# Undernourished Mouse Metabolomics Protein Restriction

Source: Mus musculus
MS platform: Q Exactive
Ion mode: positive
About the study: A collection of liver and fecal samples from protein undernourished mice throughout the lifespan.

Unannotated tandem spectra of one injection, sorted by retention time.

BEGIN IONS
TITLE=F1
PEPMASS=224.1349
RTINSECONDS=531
56.9442 20
58.0672 7
72.9392 20
73.0671 6
79.0566 11
90.9505 6
91.0568 7
93.0727 34
97.9717 23
113.9672 100
114.9516 6
121.0685 11
131.9783 18
137.9681 6
141.9629 61
155.9794 18
159.9739 67
165.0595 18
177.9617 8
182.9904 5
200.9784 18
224.1347 40
END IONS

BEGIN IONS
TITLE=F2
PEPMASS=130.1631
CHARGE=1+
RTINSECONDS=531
57.0718 12
74.0986 12
78.0010 4
84.0835 1
86.0990 1
87.0066 15
88.1147 37
104.9415 1
113.9672 3
130.1629 100
END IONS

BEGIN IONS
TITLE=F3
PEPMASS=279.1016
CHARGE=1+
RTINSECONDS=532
96.8917 2
124.0913 3
149.0280 22
173.0561 4
201.0524 25
204.0502 3
219.0632 40
279.1016 100
END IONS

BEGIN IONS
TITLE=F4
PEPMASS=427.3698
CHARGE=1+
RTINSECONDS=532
55.0561 11
57.0718 6
67.0563 5
69.0720 33
81.0723 7
83.0880 10
95.0885 6
97.1040 6
109.1044 7
119.0892 3
121.1048 3
135.0844 4
137.1002 8
149.1004 10
163.1168 6
165.0959 100
177.0963 6
191.1126 6
203.1129 4
205.1284 9
345.2881 3
427.3703 13
END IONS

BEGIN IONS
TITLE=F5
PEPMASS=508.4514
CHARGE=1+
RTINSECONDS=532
55.0561 6
57.0719 4
69.0719 18
81.0722 4
83.0879 8
97.1039 4
109.1044 3
111.1201 3
137.1001 3
149.1004 5
163.1166 3
165.0959 88
175.1163 2
177.0964 6
187.1172 3
191.1125 4
203.1126 5
205.1290 10
219.1446 3
345.2870 3
427.3691 100
445.3808 4
END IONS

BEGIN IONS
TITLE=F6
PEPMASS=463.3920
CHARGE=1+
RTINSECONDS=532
55.0561 12
57.0718 8
67.0563 4
69.0720 34
81.0723 7
83.0879 14
95.0884 6
97.1040 7
111.1202 5
135.0849 4
137.1003 6
149.1006 10
163.1162 8
165.0959 100
175.1175 4
177.0966 7
191.1127 10
203.1127 7
205.1281 12
345.2866 4
371.3053 4
427.3687 49
END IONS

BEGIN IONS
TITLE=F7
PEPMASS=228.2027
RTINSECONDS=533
55.0562 35
57.0718 13
67.0563 49
69.0721 17
79.0566 8
81.0723 53
83.0879 32
93.0727 14
95.0884 100
97.1041 20
109.1043 38
116.9550 11
118.9709 23
119.0893 14
119.9788 32
133.1050 11
134.9659 8
151.1525 12
163.9697 21
175.1527 41
193.1643 19
228.2024 14
END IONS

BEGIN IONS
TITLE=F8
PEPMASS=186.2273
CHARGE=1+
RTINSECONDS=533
57.0718 10
58.0670 1
59.9424 1
72.0828 1
74.0987 6
118.9711 2
119.9789 3
128.1476 2
130.1630 17
141.0146 1
186.2272 100
END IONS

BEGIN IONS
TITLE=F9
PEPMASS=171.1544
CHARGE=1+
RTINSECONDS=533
55.0561 18
72.0466 92
83.0879 30
89.0736 81
100.1151 16
171.1543 100
END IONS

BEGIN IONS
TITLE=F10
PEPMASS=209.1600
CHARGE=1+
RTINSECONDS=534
52.9139 5
57.0719 6
59.0385 11
67.0563 14
81.0723 21
93.0727 8
95.0884 13
107.0886 8
119.0539 6
122.0080 6
149.0636 6
160.9126 5
209.1599 100
END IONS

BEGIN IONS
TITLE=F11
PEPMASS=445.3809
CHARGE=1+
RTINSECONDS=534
55.0561 12
57.0718 6
67.0563 4
69.0720 21
81.0723 8
83.0880 9
95.0883 8
97.1042 5
109.1046 7
137.1003 7
149.1006 9
151.0799 11
163.1165 9
165.0959 100
175.1166 3
177.0961 9
191.1123 10
199.1179 3
203.1127 5
205.1284 10
427.3728 8
445.3806 11
END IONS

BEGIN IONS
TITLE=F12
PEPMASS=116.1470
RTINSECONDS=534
55.0560 1
57.0718 2
60.0463 2
70.0672 4
72.0829 3
74.0986 45
81.0723 3
98.0994 22
100.1151 2
116.1469 100
END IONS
